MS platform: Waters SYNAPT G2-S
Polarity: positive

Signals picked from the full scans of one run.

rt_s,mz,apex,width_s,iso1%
713,672.409,3.8e3,7,55
713,381.240,3.0e3,6,-
713,677.362,2.4e3,8,-
713,577.328,2.1e3,7,-
713,383.239,1.9e3,13,-
713,633.334,1.8e3,11,-
713,396.168,1.6e3,18,-
713,550.625,1.3e3,14,-
713,133.086,1.2e3,16,-
714,411.249,6.1e3,5,-
714,948.475,5.3e3,6,55
714,427.305,3.8e3,4,-
714,281.247,3.5e3,6,-
714,271.154,3.3e3,4,-
714,628.380,2.8e3,4,-
714,315.179,2.8e3,4,-
714,277.216,1.6e3,11,-
714,535.343,1.6e3,7,-
714,111.092,1.2e3,8,-
714,451.157,1.1e3,17,-
716,803.395,3.7e3,4,-
716,549.482,2.6e3,15,-
716,317.207,1.8e3,4,-
716,311.195,1.6e3,18,-
716,411.285,1.6e3,4,-
717,398.272,3.1e3,13,-
717,576.299,2.2e3,19,-
717,595.367,2.0e3,8,-
717,187.096,1.5e3,16,-
717,147.117,1.2e3,14,-
717,409.246,1.2e3,13,-
718,511.335,3.6e3,9,-
718,399.289,2.2e3,15,-
718,121.101,1.9e3,45,-
718,379.290,1.9e3,12,-
718,443.268,1.9e3,20,-
718,637.409,1.6e3,9,-
718,250.178,1.4e3,31,-
719,296.331,4.5e3,4,-
719,177.164,4.4e3,7,-
719,383.303,4.3e3,18,-
719,773.549,2.9e3,9,-
719,773.437,2.3e3,11,-
719,374.187,1.9e3,50,-
719,771.505,1.4e3,12,-
719,165.164,1.4e3,19,-
720,415.233,5.3e3,19,-
720,341.639,4.1e3,15,-
720,540.460,3.5e3,5,-
720,341.681,2.9e3,14,-
720,342.039,2.6e3,6,-
720,341.574,2.6e3,15,-
720,508.286,2.3e3,15,-
720,559.402,2.0e3,14,-
720,623.385,1.6e3,49,-
721,549.450,6.1e3,10,92
721,297.082,6.0e3,5,-
721,375.096,5.6e3,4,-
721,225.043,5.6e3,5,-
721,447.026,5.5e3,5,-
721,342.017,5.1e3,8,-
721,192.980,5.1e3,5,-
721,509.279,4.9e3,23,-
721,191.001,4.9e3,5,-
721,135.011,4.3e3,5,-
721,174.040,4.1e3,4,-
721,285.009,3.8e3,4,-
721,341.900,3.6e3,8,-
721,214.033,3.5e3,5,-
721,152.024,3.2e3,4,-
721,341.188,1.9e3,20,-
721,521.320,1.9e3,4,-
722,462.296,6.7e3,6,30
722,393.186,3.8e3,4,-
722,339.038,3.7e3,4,-
722,584.488,3.6e3,6,-
722,341.587,3.4e3,17,-
722,657.305,2.9e3,19,-
722,341.214,2.7e3,8,-
722,774.530,2.6e3,12,-
722,385.197,2.5e3,4,-
722,461.238,2.3e3,15,-
722,341.784,2.2e3,8,-
722,495.237,2.2e3,16,-
722,385.775,1.9e3,14,-
722,565.428,1.6e3,8,-
722,366.326,1.5e3,15,-
722,341.145,1.5e3,5,-
722,323.224,1.3e3,8,-
723,341.468,5.4e3,15,30
723,341.501,4.8e3,13,38
723,773.540,4.2e3,12,-
723,550.449,3.7e3,11,43
723,768.542,3.6e3,9,-
723,504.343,3.5e3,5,-
723,619.376,3.4e3,8,-
723,341.720,3.3e3,7,-
723,341.917,3.0e3,13,-
723,725.512,2.8e3,4,-
723,553.390,2.6e3,22,-
